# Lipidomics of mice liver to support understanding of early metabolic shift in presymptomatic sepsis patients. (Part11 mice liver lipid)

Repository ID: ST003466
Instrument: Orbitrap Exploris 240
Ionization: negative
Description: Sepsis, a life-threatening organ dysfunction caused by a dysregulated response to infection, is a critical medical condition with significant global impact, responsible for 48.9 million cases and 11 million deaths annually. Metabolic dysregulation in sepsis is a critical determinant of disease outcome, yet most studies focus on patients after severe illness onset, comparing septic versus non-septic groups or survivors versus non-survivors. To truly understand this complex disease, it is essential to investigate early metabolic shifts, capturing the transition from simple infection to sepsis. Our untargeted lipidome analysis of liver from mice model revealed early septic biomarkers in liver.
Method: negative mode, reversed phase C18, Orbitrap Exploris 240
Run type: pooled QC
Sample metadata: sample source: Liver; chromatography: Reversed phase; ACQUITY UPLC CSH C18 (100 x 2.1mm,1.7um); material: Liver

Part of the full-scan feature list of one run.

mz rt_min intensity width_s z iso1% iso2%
1020.201 9.59 2.7e5 8 - - -
801.126 9.60 1.1e6 11 1 71 -
982.226 9.60 9.2e5 11 1 92 47
766.539 9.61 3.4e5 10 1 49 -
572.481 9.62 1.6e6 9 1 40 33
595.100 9.62 1.1e6 12 1 58 -
981.225 9.62 8.8e5 12 - - -
599.500 9.62 6.9e5 9 1 41 13
579.070 9.62 1.9e5 12 1 49 41
671.398 9.63 2.8e5 8 1 63 40
661.369 9.63 1.9e5 7 - - -
231.932 9.63 1.9e5 24 - - -
598.100 9.63 1.6e5 13 - - -
681.427 9.65 2.2e5 7 1 48 -
249.978 9.65 2.2e5 10 - - -
595.487 9.65 1.6e5 8 1 47 -
652.473 9.66 5.2e5 8 1 43 -
938.553 9.66 2.7e5 14 - - -
1030.159 9.66 2.6e5 9 1 45 -
575.482 9.66 2.4e5 9 - - -
858.601 9.66 2.0e5 10 - - -
974.523 9.66 1.8e5 16 - - -
969.574 9.66 1.6e5 14 - - -
990.566 9.67 4.5e5 16 - - -
951.233 9.67 4.3e5 12 1 85 72
371.066 9.67 2.1e5 10 1 29 -
874.500 9.67 1.7e5 14 - - -
203.082 9.67 1.7e5 24 - - -
743.138 9.68 8.3e5 11 - - -
878.215 9.68 4.6e5 9 1 85 49
906.556 9.68 3.4e5 14 - - -
491.359 9.68 1.9e5 10 1 47 -
314.079 9.68 1.6e5 10 - - -
984.549 9.69 1.2e6 14 1 62 22
844.562 9.69 7.2e5 14 1 54 -
995.077 9.69 5.8e5 9 - - -
1052.536 9.69 5.3e5 16 - - -
997.077 9.69 4.9e5 10 1 65 -
445.085 9.69 2.9e5 11 1 43 30
912.549 9.69 2.9e5 15 - - -
968.571 9.69 2.3e5 15 - - -
1013.089 9.70 1.4e6 9 1 94 93
297.047 9.70 7.3e5 12 - - -
744.139 9.70 6.6e5 10 - - -
745.138 9.70 5.7e5 9 1 41 21
921.500 9.70 5.4e5 14 1 37 -
789.144 9.70 3.0e5 9 1 72 64
888.504 9.70 2.7e5 13 1 55 34
871.581 9.70 2.5e5 16 - - -
1132.134 9.70 2.3e5 9 - - -
1114.507 9.70 2.2e5 15 1 49 -
904.520 9.70 1.8e5 15 - - -
937.183 9.70 1.8e5 13 1 89 96
939.561 9.70 1.7e5 16 - - -
461.116 9.71 1.1e6 14 1 41 23
877.214 9.71 6.3e5 9 - - -
507.121 9.71 5.1e5 10 - - -
594.123 9.71 5.1e5 9 - - -
1050.455 9.71 1.6e5 15 - - -
996.077 9.72 5.8e5 12 - - -
967.190 9.72 3.7e5 22 - - -
969.173 9.72 2.8e5 9 - - -
878.130 9.72 2.0e5 8 - - -
653.089 9.72 1.7e5 9 - - -
920.496 9.73 1.0e6 13 - - -
846.562 9.73 3.0e5 15 1 51 -
1131.135 9.73 2.5e5 9 - - -
952.512 9.73 2.2e5 10 1 62 -
848.498 9.73 2.2e5 16 - - -
872.584 9.73 1.8e5 10 - - -
593.122 9.74 9.1e5 9 - - -
832.598 9.74 5.3e5 16 1 21 -
926.514 9.74 4.3e5 14 1 54 -
968.174 9.74 2.8e5 11 - - -
991.569 9.74 2.8e5 16 - - -
1133.134 9.74 2.1e5 11 1 66 46
907.559 9.74 2.0e5 13 - - -
508.122 9.74 2.0e5 10 - - -
988.484 9.75 4.2e5 15 1 63 -
1053.539 9.75 3.1e5 16 1 44 -
595.123 9.75 2.7e5 7 1 33 -
994.072 9.77 2.7e5 7 - - -
943.202 9.78 1.9e5 10 - - -
910.481 9.78 1.6e5 9 - - -
1120.523 9.79 2.0e5 17 - - -
816.554 9.80 6.6e5 11 1 55 19
992.073 9.81 3.4e5 8 1 83 -
1057.044 9.81 2.6e5 10 - - -
963.119 9.82 1.4e6 9 1 86 81
977.153 9.82 7.1e5 9 1 80 66
948.594 9.82 1.8e5 11 1 53 -
880.607 9.83 1.5e6 11 1 54 17
1071.167 9.84 1.5e6 9 1 103 99
1037.120 9.84 9.0e5 9 1 91 79
1058.043 9.84 3.3e5 6 1 49 46
1056.043 9.84 3.2e5 10 - - -
984.042 9.84 3.0e5 7 1 58 75
982.044 9.84 2.3e5 6 1 92 -
1048.012 9.85 4.6e5 6 1 58 59
967.113 9.85 3.8e5 10 1 61 -
1046.013 9.85 3.0e5 7 1 79 -
205.840 9.85 2.3e5 12 - - -
235.926 9.85 2.1e5 7 - - -
215.868 9.85 2.1e5 12 - - -
207.837 9.85 2.1e5 12 - - -
217.866 9.85 1.6e5 6 - - -
1139.154 9.86 4.3e5 11 1 99 109
1063.136 9.86 2.9e5 10 1 83 61
1089.164 9.86 2.9e5 6 1 81 58
1061.138 9.86 2.4e5 10 1 102 -
1113.135 9.89 2.7e5 9 1 93 95
242.943 9.91 4.4e5 14 - - -
947.178 9.92 5.6e5 11 1 89 73
288.936 9.92 2.6e5 16 - - -
440.889 9.92 2.5e5 13 - - -
378.918 9.92 1.7e5 11 - - -
304.914 9.93 8.1e5 16 - - -
219.845 9.93 3.7e5 12 - - -
310.931 9.93 1.9e5 12 - - -
221.842 9.94 2.7e5 13 - - -
372.901 9.95 2.0e5 14 - - -
1097.199 9.97 4.7e5 8 1 85 82
1053.168 9.97 3.6e5 21 1 90 80
1046.200 9.97 2.3e5 7 1 82 73
1019.181 9.98 7.8e5 8 1 89 -
341.049 9.98 4.2e5 14 - - -
1082.116 9.98 1.9e5 8 1 104 83
1021.185 10.00 1.1e6 10 1 71 -
204.974 10.01 2.3e5 20 - - -
256.955 10.02 1.4e6 50 - - -
221.025 10.02 1.0e6 45 1 9 -
746.138 10.03 5.1e5 10 - - -
945.184 10.03 2.7e5 10 1 63 -
943.185 10.03 2.1e5 9 - - -
983.205 10.04 1.6e6 11 1 92 90
766.539 10.05 9.9e5 10 1 50 -
727.108 10.05 4.3e5 10 1 66 54
1088.126 10.05 2.9e5 12 1 56 30
956.537 10.05 2.0e5 16 1 53 -
745.138 10.06 1.1e6 10 - - -
817.158 10.06 9.0e5 10 - - -
747.136 10.06 2.4e5 11 - - -
1035.562 10.06 2.1e5 15 1 45 -
951.232 10.06 2.0e5 13 1 85 -
820.563 10.07 1.1e6 14 - - -
900.584 10.07 6.6e5 13 - - -
967.569 10.07 4.7e5 15 - - -
907.207 10.07 3.9e5 10 1 75 78
950.525 10.07 3.1e5 16 1 49 -
915.560 10.07 3.0e5 16 1 44 -
1091.511 10.07 2.0e5 14 - - -
863.163 10.07 1.7e5 10 - - -
966.505 10.07 1.6e5 16 - - -
1028.536 10.08 9.6e5 16 - - -
1080.190 10.08 7.4e5 12 - - -
882.553 10.08 6.3e5 15 1 51 20
822.562 10.08 5.3e5 14 1 41 -
641.107 10.08 3.0e5 9 - - -
945.574 10.08 2.4e5 13 - - -
992.567 10.08 2.0e5 14 - - -
978.525 10.08 1.7e5 12 1 71 -
819.157 10.09 6.2e5 10 1 56 25
939.161 10.09 2.8e5 9 1 72 77
1097.528 10.09 2.5e5 18 1 57 -
201.071 10.09 1.8e5 8 - - -
1044.509 10.09 1.7e5 16 - - -
849.111 10.09 1.7e5 10 - - -
864.164 10.09 1.6e5 10 - - -
961.553 10.10 1.1e6 14 - - -
1011.208 10.10 8.5e5 8 1 95 93
818.159 10.10 7.0e5 10 - - -
888.550 10.10 4.8e5 16 1 54 48
203.087 10.10 3.2e5 10 - - -
203.082 10.10 1.8e5 10 - - -
901.587 10.10 1.6e5 14 - - -
821.566 10.11 6.0e5 14 - - -
1037.119 10.11 4.3e5 10 1 89 59
847.581 10.11 4.2e5 14 1 56 20
1036.117 10.11 3.3e5 10 - - -
964.571 10.11 2.2e5 12 1 46 -
1072.095 10.11 1.6e5 18 - - -
1079.188 10.13 8.0e5 10 - - -
1081.188 10.13 6.8e5 12 1 73 36
922.151 10.13 6.5e5 8 1 76 53
1127.168 10.13 4.9e5 10 1 92 101
1090.507 10.13 3.0e5 16 - - -
1158.494 10.13 2.2e5 18 1 59 -
1008.164 10.14 1.2e6 13 1 86 51
921.150 10.14 6.5e5 8 - - -
1001.173 10.14 5.6e5 12 1 85 -
1004.169 10.14 4.2e5 11 1 75 46
914.553 10.14 4.2e5 14 - - -
962.555 10.14 4.0e5 13 - - -
944.571 10.14 3.6e5 14 - - -
834.603 10.14 3.4e5 12 - - -
1100.089 10.14 2.1e5 12 1 75 90
203.074 10.14 1.7e5 11 - - -
966.565 10.15 8.8e5 16 - - -
1029.539 10.15 5.4e5 16 1 36 -
1074.094 10.15 2.0e5 10 - - -
